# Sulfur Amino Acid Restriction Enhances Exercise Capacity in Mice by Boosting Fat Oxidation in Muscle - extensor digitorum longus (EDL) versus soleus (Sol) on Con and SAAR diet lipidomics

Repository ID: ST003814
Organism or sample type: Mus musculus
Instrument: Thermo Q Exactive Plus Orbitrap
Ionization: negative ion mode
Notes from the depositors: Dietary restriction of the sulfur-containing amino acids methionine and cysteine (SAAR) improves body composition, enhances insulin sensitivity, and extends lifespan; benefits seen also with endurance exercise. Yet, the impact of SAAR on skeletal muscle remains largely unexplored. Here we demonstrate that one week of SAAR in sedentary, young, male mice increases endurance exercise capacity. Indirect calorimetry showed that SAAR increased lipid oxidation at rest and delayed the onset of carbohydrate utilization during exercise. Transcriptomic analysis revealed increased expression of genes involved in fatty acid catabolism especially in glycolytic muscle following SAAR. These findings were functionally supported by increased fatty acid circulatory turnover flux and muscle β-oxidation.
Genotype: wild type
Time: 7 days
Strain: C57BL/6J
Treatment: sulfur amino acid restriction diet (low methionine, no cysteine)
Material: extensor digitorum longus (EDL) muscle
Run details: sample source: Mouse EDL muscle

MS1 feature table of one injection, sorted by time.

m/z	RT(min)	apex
519.209	12.60	1.3e5
975.620	12.62	7.7e5
978.593	12.62	5.9e5
750.305	12.62	5.1e5
721.647	12.62	4.7e5
829.521	12.62	2.9e5
966.562	12.62	1.9e5
433.311	12.62	1.7e5
335.296	12.62	1.6e5
658.277	12.62	1.6e5
527.359	12.62	1.5e5
636.566	12.62	1.5e5
737.285	12.62	1.5e5
381.337	12.62	1.4e5
675.268	12.62	1.3e5
710.267	12.62	1.2e5
584.490	12.62	1.2e5
521.494	12.64	1.1e6
774.505	12.64	7.4e5
607.567	12.64	4.6e5
665.573	12.64	3.6e5
537.416	12.64	2.0e5
670.563	12.64	1.6e5
633.474	12.64	1.5e5
727.601	12.64	1.3e5
750.530	12.67	9.0e5
463.380	12.67	1.8e5
991.551	12.67	1.7e5
504.348	12.69	8.7e5
967.554	12.69	3.8e5
639.448	12.69	1.6e5
782.477	12.69	1.3e5
831.557	12.69	1.3e5
801.550	12.69	1.3e5
509.457	12.69	1.3e5
353.342	12.71	1.1e6
717.571	12.71	1.0e6
839.619	12.71	8.6e5
549.416	12.71	5.0e5
282.252	12.71	2.7e5
223.028	12.71	2.0e5
425.400	12.71	1.8e5
251.165	12.71	1.7e5
437.327	12.71	1.6e5
660.460	12.71	1.5e5
467.303	12.71	1.3e5
637.578	12.74	5.5e5
919.550	12.74	4.6e5
850.537	12.74	3.9e5
288.031	12.74	3.6e5
439.416	12.74	2.1e5
418.296	12.74	2.1e5
435.326	12.74	1.6e5
425.364	12.76	6.1e5
870.548	12.76	5.2e5
812.502	12.76	5.1e5
644.242	12.76	4.4e5
254.249	12.76	4.2e5
732.589	12.76	2.6e5
730.619	12.76	2.3e5
894.547	12.76	1.7e5
323.295	12.76	1.7e5
595.494	12.76	1.6e5
500.337	12.76	1.6e5
732.294	12.78	5.0e5
375.327	12.78	2.0e5
714.506	12.78	1.9e5
705.571	12.78	1.6e5
283.110	12.78	1.2e5
758.477	12.81	5.5e5
471.441	12.81	2.9e5
501.395	12.81	1.8e5
837.321	12.81	1.7e5
679.626	12.81	1.5e5
659.550	12.81	1.4e5
918.546	12.83	8.9e5
764.500	12.83	2.9e5
790.630	12.83	2.0e5
837.302	12.83	1.5e5
523.473	12.83	1.5e5
733.596	12.83	1.5e5
895.551	12.83	1.2e5
872.548	12.83	1.2e5
379.358	12.85	5.0e5
486.359	12.85	1.7e5
647.598	12.85	1.5e5
503.062	12.85	1.4e5
835.787	12.85	1.4e5
700.607	12.85	1.3e5
924.550	12.88	3.1e5
751.576	12.88	3.0e5
565.520	12.88	2.6e5
763.508	12.88	2.1e5
793.626	12.88	1.6e5
890.552	12.88	1.5e5
758.615	12.88	1.3e5
800.521	12.88	1.2e5
634.296	12.90	1.8e5
857.593	12.90	1.6e5
367.300	12.90	1.4e5
658.276	12.92	2.4e5
679.589	12.92	1.6e5
688.546	12.92	1.5e5
579.499	12.92	1.3e5
627.499	12.95	7.5e5
550.333	12.95	5.4e5
779.295	12.95	4.6e5
652.287	12.95	4.4e5
737.539	12.95	2.0e5
753.452	12.95	1.9e5
733.565	12.95	1.6e5
664.292	12.95	1.5e5
675.269	12.95	1.2e5
488.257	12.95	1.2e5
856.511	12.97	3.5e5
605.551	12.97	3.3e5
865.533	12.97	2.0e5
519.348	12.97	1.5e5
810.529	12.99	6.6e5
844.549	12.99	6.3e5
830.533	12.99	4.1e5
663.593	12.99	2.1e5
651.594	12.99	2.1e5
671.416	12.99	1.3e5
537.379	13.02	6.6e5
535.509	13.02	5.9e5
745.609	13.02	5.5e5
623.562	13.02	3.3e5
437.400	13.02	2.6e5
686.399	13.02	2.5e5
710.266	13.02	2.3e5
328.286	13.02	2.1e5
737.284	13.02	1.7e5
770.535	13.02	1.7e5
720.295	13.02	1.5e5
803.616	13.02	1.5e5
430.332	13.04	9.7e5
821.534	13.04	4.1e5
840.518	13.04	3.1e5
725.427	13.04	2.1e5
902.553	13.04	2.0e5
347.153	13.04	1.6e5
709.527	13.04	1.5e5
904.569	13.04	1.3e5
766.615	13.04	1.2e5
944.563	13.06	1.2e6
461.363	13.06	8.7e5
521.384	13.06	7.6e5
510.395	13.06	6.6e5
718.613	13.06	5.7e5
687.542	13.06	3.9e5
787.656	13.06	2.6e5
776.621	13.06	1.9e5
606.554	13.06	1.6e5
453.431	13.06	1.5e5
704.021	13.06	1.2e5
932.601	13.08	1.2e6
709.647	13.08	7.4e5
918.586	13.08	5.4e5
685.396	13.08	4.8e5
739.407	13.08	4.6e5
424.062	13.08	4.1e5
686.477	13.08	4.1e5
426.059	13.08	3.1e5
282.280	13.08	2.7e5
621.582	13.08	2.2e5
653.572	13.08	1.8e5
908.601	13.08	1.1e5
808.491	13.11	7.9e5
777.632	13.11	6.9e5
794.534	13.11	4.0e5
551.540	13.11	4.0e5
732.294	13.11	3.7e5
487.262	13.11	3.3e5
663.637	13.11	3.0e5
600.330	13.11	2.3e5
900.574	13.11	2.0e5
751.645	13.11	1.6e5
595.567	13.11	1.3e5
407.283	13.11	1.2e5
975.943	13.13	9.4e5
924.573	13.13	7.3e5
639.442	13.13	5.5e5
808.549	13.13	4.3e5
920.559	13.13	3.0e5
908.519	13.13	3.0e5
897.567	13.13	2.6e5
465.431	13.13	2.6e5
710.477	13.13	2.1e5
648.248	13.13	2.0e5
488.255	13.13	1.9e5
379.156	13.13	1.7e5
612.272	13.13	1.6e5
767.649	13.13	1.3e5
655.421	13.15	9.5e5
519.478	13.15	5.4e5
588.477	13.15	3.8e5
750.531	13.15	3.0e5
284.259	13.15	2.7e5
757.611	13.15	2.3e5
375.308	13.15	2.1e5
617.552	13.15	2.1e5
451.416	13.15	1.9e5
803.652	13.15	1.8e5
664.597	13.15	1.4e5
473.363	13.15	1.2e5
949.765	13.18	4.5e5
991.937	13.18	2.4e5
745.292	13.18	1.9e5
645.581	13.18	1.8e5
439.358	13.18	1.7e5
540.275	13.18	1.6e5
747.266	13.18	1.4e5
901.578	13.18	1.4e5
683.604	13.20	8.0e5
750.305	13.20	7.5e5
967.879	13.20	4.2e5
797.540	13.20	3.7e5
801.637	13.20	3.6e5
787.624	13.20	3.5e5
939.849	13.20	3.0e5
780.597	13.20	1.3e5
819.643	13.20	1.3e5
865.670	13.20	1.3e5
849.636	13.20	1.2e5
846.548	13.22	6.7e5
479.374	13.22	5.9e5
549.416	13.22	5.2e5
742.984	13.22	5.2e5
740.498	13.22	4.8e5
896.563	13.22	4.8e5
800.545	13.22	4.7e5
690.508	13.22	4.3e5
773.640	13.22	4.3e5
771.626	13.22	3.5e5
763.870	13.22	2.5e5
921.564	13.22	2.1e5
772.492	13.22	1.7e5
255.197	13.22	1.7e5
813.635	13.22	1.7e5
567.535	13.22	1.7e5
816.654	13.22	1.5e5
751.534	13.22	1.4e5
389.308	13.22	1.3e5
533.384	13.22	1.3e5
813.816	13.22	1.3e5
977.795	13.22	1.3e5
818.609	13.22	1.2e5
853.558	13.25	5.3e5
857.557	13.25	4.5e5
981.767	13.25	3.0e5
807.630	13.25	2.6e5
489.301	13.25	1.7e5
531.405	13.25	1.6e5
649.578	13.25	1.5e5
525.452	13.25	1.4e5
257.239	13.25	1.3e5
745.961	13.25	1.3e5
824.545	13.27	6.4e5
493.263	13.27	5.5e5
367.321	13.27	3.8e5
744.293	13.27	2.8e5
740.526	13.27	2.0e5
855.684	13.27	1.4e5
537.488	13.27	1.3e5
934.536	13.27	1.3e5
968.578	13.29	1.1e6
425.363	13.29	6.8e5
842.497	13.29	3.5e5
611.411	13.29	3.2e5
401.342	13.29	1.2e5
932.561	13.29	1.2e5
676.986	13.29	1.2e5
858.564	13.32	6.1e5
547.509	13.32	4.7e5
519.347	13.32	3.4e5
609.438	13.32	2.0e5
538.447	13.32	1.5e5
759.831	13.32	1.2e5
619.567	13.34	9.5e5
667.600	13.34	4.8e5
643.555	13.34	2.3e5
693.603	13.34	2.1e5
612.521	13.34	1.5e5
712.493	13.36	1.2e6
749.533	13.36	4.7e5
924.549	13.36	1.8e5
891.549	13.36	1.6e5
670.573	13.36	1.5e5
616.446	13.36	1.2e5
866.533	13.38	2.2e5
223.028	13.38	1.9e5
758.533	13.38	1.7e5
522.497	13.38	1.6e5
611.453	13.38	1.5e5
491.341	13.38	1.4e5
548.513	13.38	1.4e5
245.103	13.38	1.2e5
914.588	13.41	6.6e5
776.597	13.41	4.3e5
535.436	13.41	3.9e5
565.556	13.41	2.9e5
751.645	13.41	1.6e5
459.347	13.41	1.4e5
445.368	13.41	1.4e5
585.503	13.41	1.4e5
716.522	13.43	8.7e5
522.358	13.43	6.5e5
489.395	13.43	2.3e5
789.634	13.43	1.9e5
593.515	13.43	1.4e5
758.614	13.43	1.4e5
742.666	13.43	1.3e5
747.646	13.43	1.2e5
411.348	13.45	5.0e5
677.610	13.45	3.8e5
253.217	13.45	3.7e5
793.534	13.45	3.1e5
790.859	13.45	2.6e5
793.627	13.45	1.9e5
492.325	13.45	1.8e5
633.583	13.45	1.6e5
440.075	13.45	1.4e5
553.483	13.45	1.2e5
766.516	13.48	9.8e5
775.596	13.48	8.4e5
813.596	13.48	5.5e5
414.374	13.48	4.3e5
802.536	13.48	3.9e5
578.136	13.48	3.9e5
662.477	13.48	3.3e5
601.426	13.48	2.1e5
721.641	13.48	1.9e5
750.306	13.48	1.5e5
822.530	13.48	1.5e5
792.254	13.48	1.4e5
536.512	13.48	1.3e5
545.478	13.48	1.2e5
583.494	13.48	1.2e5
220.147	13.50	1.1e6
593.551	13.50	5.3e5
762.635	13.50	4.5e5
449.254	13.50	3.9e5
698.308	13.50	3.1e5
395.244	13.50	2.3e5
438.078	13.50	2.1e5
769.647	13.50	1.4e5
539.467	13.50	1.4e5
938.591	13.52	8.6e5
828.576	13.52	7.2e5
707.620	13.52	3.3e5
868.511	13.52	3.3e5
662.328	13.52	3.1e5
892.524	13.52	2.6e5
503.265	13.52	2.3e5
388.141	13.52	1.9e5
739.406	13.52	1.8e5
579.393	13.52	1.7e5
704.021	13.52	1.2e5
775.550	13.55	7.1e5
627.442	13.55	4.5e5
777.662	13.55	1.2e5
453.395	13.57	4.6e5
842.533	13.57	4.0e5
784.549	13.57	1.9e5
880.605	13.57	1.4e5
575.431	13.57	1.3e5
737.674	13.57	1.2e5
677.984	13.57	1.2e5
686.309	13.59	1.2e6
748.492	13.59	8.9e5
676.280	13.59	8.1e5
718.481	13.59	7.4e5
312.291	13.59	5.3e5
703.298	13.59	5.3e5
898.577	13.59	4.1e5
640.304	13.59	3.4e5
699.736	13.59	3.3e5
516.288	13.59	2.9e5
680.317	13.59	2.6e5
700.928	13.59	2.5e5
467.447	13.59	2.0e5
496.282	13.59	1.7e5
949.586	13.59	1.3e5
563.541	13.62	7.1e5
383.353	13.62	6.4e5
649.614	13.62	4.8e5
439.379	13.62	4.7e5
284.259	13.62	4.6e5
757.646	13.62	3.7e5
868.551	13.62	2.4e5
476.276	13.62	2.3e5
594.554	13.62	2.0e5
953.586	13.62	2.0e5
661.506	13.62	1.7e5
748.548	13.62	1.2e5
241.144	13.62	1.2e5
787.225	13.64	5.7e5
734.311	13.64	2.9e5
808.549	13.64	2.0e5
